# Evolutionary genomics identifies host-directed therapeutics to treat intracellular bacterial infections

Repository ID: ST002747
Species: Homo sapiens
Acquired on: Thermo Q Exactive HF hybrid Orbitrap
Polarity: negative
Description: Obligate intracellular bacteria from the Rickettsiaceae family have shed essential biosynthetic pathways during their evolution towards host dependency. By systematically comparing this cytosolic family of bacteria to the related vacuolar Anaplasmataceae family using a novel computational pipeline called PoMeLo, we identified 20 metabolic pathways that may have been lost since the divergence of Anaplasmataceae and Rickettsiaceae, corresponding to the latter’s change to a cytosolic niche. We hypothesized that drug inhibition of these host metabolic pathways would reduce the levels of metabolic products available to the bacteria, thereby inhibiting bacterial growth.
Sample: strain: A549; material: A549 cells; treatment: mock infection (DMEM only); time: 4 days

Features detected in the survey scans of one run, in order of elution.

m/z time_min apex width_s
284.9905 11.17 2.5e5 9
440.2840 11.17 1.8e5 7
244.0646 11.18 6.9e5 8
344.9792 11.18 6.2e5 11
440.9981 11.18 5.1e5 11
445.2606 11.18 4.6e5 15
361.1636 11.18 3.9e5 11
421.2995 11.18 3.7e5 7
469.2661 11.18 3.0e5 9
399.1903 11.18 2.7e5 10
232.9244 11.18 2.7e5 11
266.2127 11.18 1.8e5 8
383.1749 11.18 1.7e5 14
276.9918 11.19 7.5e5 11
363.2518 11.19 3.7e5 10
455.0141 11.19 3.3e5 10
316.1041 11.19 2.8e5 16
250.1449 11.19 2.4e5 6
508.9856 11.19 2.2e5 11
235.1212 11.19 2.1e5 9
366.9936 11.19 1.9e5 12
375.1791 11.19 6.8e5 11
426.9824 11.19 3.6e5 12
262.9763 11.19 3.1e5 9
558.3295 11.19 2.0e5 12
922.7603 11.19 1.9e5 7
366.2262 11.19 1.7e5 9
946.7736 11.20 7.5e5 8
919.7558 11.20 4.8e5 7
340.2113 11.20 3.1e5 6
587.5085 11.20 2.9e5 10
583.3530 11.20 1.8e5 12
301.7901 11.20 1.8e5 4
955.7965 11.20 1.7e5 5
615.5401 11.21 3.0e5 12
945.7703 11.21 2.8e5 9
301.7945 11.21 1.9e5 11
271.0914 11.21 1.8e5 10
338.2397 11.22 2.1e5 12
379.1567 11.23 5.4e5 67
972.7893 11.24 4.6e5 9
1003.8113 11.24 1.9e5 15
433.2550 11.25 1.8e5 11
832.6600 11.26 2.0e5 35
405.2237 11.27 1.8e5 11
971.7849 11.32 1.9e5 9
998.8052 11.32 4.0e5 10
289.0872 11.32 1.8e5 14
1024.8214 11.36 2.9e5 8
972.8990 11.46 1.9e5 8
934.7304 11.48 7.9e5 64
301.7879 11.51 1.8e5 8
363.2518 11.51 3.0e5 16
947.7864 11.51 2.0e5 6
921.7702 11.53 1.8e5 4
922.7744 11.53 1.8e5 3
948.7894 11.53 4.1e5 6
665.5371 11.54 2.2e5 112
974.8052 11.55 4.7e5 8
447.2713 11.57 2.0e5 48
1000.8212 11.61 3.2e5 10
243.9530 11.63 3.6e5 29
419.2395 11.63 2.1e5 32
301.7931 11.65 1.9e5 4
921.7149 11.66 2.0e5 41
1026.8367 11.67 3.1e5 8
935.7305 11.68 4.8e5 63
1052.8517 11.68 2.1e5 9
919.7124 11.77 4.7e5 57
508.3499 11.77 4.1e5 20
920.7147 11.79 3.9e5 53
936.7315 11.80 1.7e5 9
933.7279 11.82 1.0e6 83
472.2404 11.84 4.3e5 19
325.0167 11.84 1.8e5 17
407.1875 11.84 4.5e5 62
323.2205 11.84 3.0e5 16
976.8214 11.85 3.7e5 5
975.8172 11.85 2.3e5 5
1003.8368 11.87 4.3e5 5
301.7923 11.87 2.2e5 6
1028.8520 11.88 6.2e5 7
675.3910 11.90 2.1e5 19
1105.8847 11.92 2.1e5 3
393.1720 11.93 5.4e5 64
387.2754 11.95 3.4e5 44
1080.8826 11.95 3.1e5 6
369.1274 11.95 2.3e5 27
1054.8672 11.95 4.2e5 7
383.1435 11.95 2.1e5 25
616.5429 11.95 1.9e5 26
651.6059 11.95 1.8e5 23
1016.8504 11.95 1.8e5 3
1004.7847 11.96 1.8e5 4
611.4894 11.97 1.8e5 8
369.2409 11.97 5.4e5 47
226.0540 11.97 4.4e5 409
520.4095 11.97 3.0e5 37
301.7955 11.97 2.4e5 3
379.2800 11.97 2.2e5 16
1106.8962 11.97 2.0e5 9
779.5965 11.97 1.7e5 25
581.5272 11.98 2.7e5 19
977.7640 11.98 2.3e5 17
1002.8101 11.99 1.2e6 19
777.5937 11.99 6.0e5 26
805.6250 11.99 3.8e5 24
595.5428 12.00 6.1e5 36
623.5742 12.00 5.7e5 33
493.3592 12.00 3.0e5 28
672.4169 12.00 2.2e5 25
968.6714 12.00 1.9e5 9
403.3069 12.00 3.4e5 229
609.5583 12.00 2.8e5 24
528.4509 12.00 1.8e5 22
587.5085 12.01 3.6e5 20
351.2519 12.01 3.3e5 22
763.5778 12.01 2.5e5 10
1013.8783 12.01 2.2e5 2
366.2262 12.01 1.9e5 10
1004.8558 12.02 8.5e5 4
987.7927 12.02 4.5e5 10
379.2692 12.02 3.4e5 15
1003.8531 12.02 3.2e5 2
759.6187 12.02 2.3e5 16
977.8332 12.02 2.3e5 4
1001.8079 12.03 1.6e6 18
1030.8679 12.03 1.6e6 4
819.6408 12.03 1.1e6 25
705.5538 12.03 4.3e5 26
778.5964 12.03 4.1e5 24
941.7833 12.03 3.9e5 16
978.8360 12.03 2.4e5 3
850.6361 12.03 2.3e5 19
831.6587 12.03 2.9e5 19
391.2589 12.03 1.8e5 20
1056.8804 12.04 1.0e6 7
368.2429 12.04 4.3e5 26
622.4780 12.04 1.9e5 36
423.4210 12.05 2.4e5 20
619.4626 12.05 4.2e5 17
626.5092 12.05 1.9e5 27
577.4152 12.06 3.4e5 22
367.2441 12.07 1.5e6 34
243.8992 12.07 5.3e5 22
1082.8978 12.07 4.6e5 5
1135.9108 12.07 3.8e5 11
228.0697 12.07 3.8e5 103
1108.9135 12.07 3.8e5 4
993.6944 12.07 2.2e5 26
1180.8646 12.07 1.8e5 18
832.6602 12.07 1.7e5 24
391.3187 12.07 1.7e5 2
1119.8846 12.08 4.9e5 16
849.6337 12.08 3.3e5 17
873.7050 12.08 2.7e5 5
1224.9164 12.08 2.5e5 9
1044.8827 12.08 2.4e5 3
822.6150 12.08 2.3e5 30
1018.8688 12.08 2.0e5 3
309.2801 12.08 4.2e5 86
613.5243 12.08 1.9e5 22
1133.9077 12.09 6.3e5 13
706.5578 12.09 2.1e5 5
578.4177 12.09 1.8e5 22
892.6831 12.10 7.0e5 24
475.4068 12.10 4.4e5 49
481.3316 12.10 2.4e5 53
764.5810 12.10 1.9e5 9
1037.8683 12.10 1.9e5 3
367.3582 12.10 9.3e5 51
393.2954 12.10 7.7e5 29
227.2013 12.10 6.5e5 52
1064.8887 12.10 4.8e5 3
615.5401 12.10 4.6e5 20
405.3041 12.10 3.0e5 33
285.2706 12.10 2.6e5 9
508.3760 12.10 2.5e5 31
421.2034 12.10 2.3e5 7
620.4648 12.10 2.1e5 13
1090.9026 12.10 1.9e5 2
274.1815 12.10 1.9e5 37
1031.8806 12.11 6.1e5 3
445.3539 12.11 4.0e5 29
821.6437 12.11 3.5e5 22
363.2520 12.11 3.2e5 21
439.3795 12.11 1.7e5 34
1032.8835 12.12 1.6e6 3
223.9843 12.12 6.4e5 6
1134.9103 12.12 6.1e5 9
527.4478 12.12 3.9e5 51
405.2681 12.12 2.8e5 51
942.7867 12.12 2.7e5 13
588.5114 12.12 1.9e5 13
951.6472 12.12 1.8e5 10
394.2631 12.13 9.4e5 69
241.2172 12.13 7.4e5 41
393.2851 12.13 7.3e5 27
1005.8643 12.13 3.9e5 3
395.3894 12.13 6.4e5 37
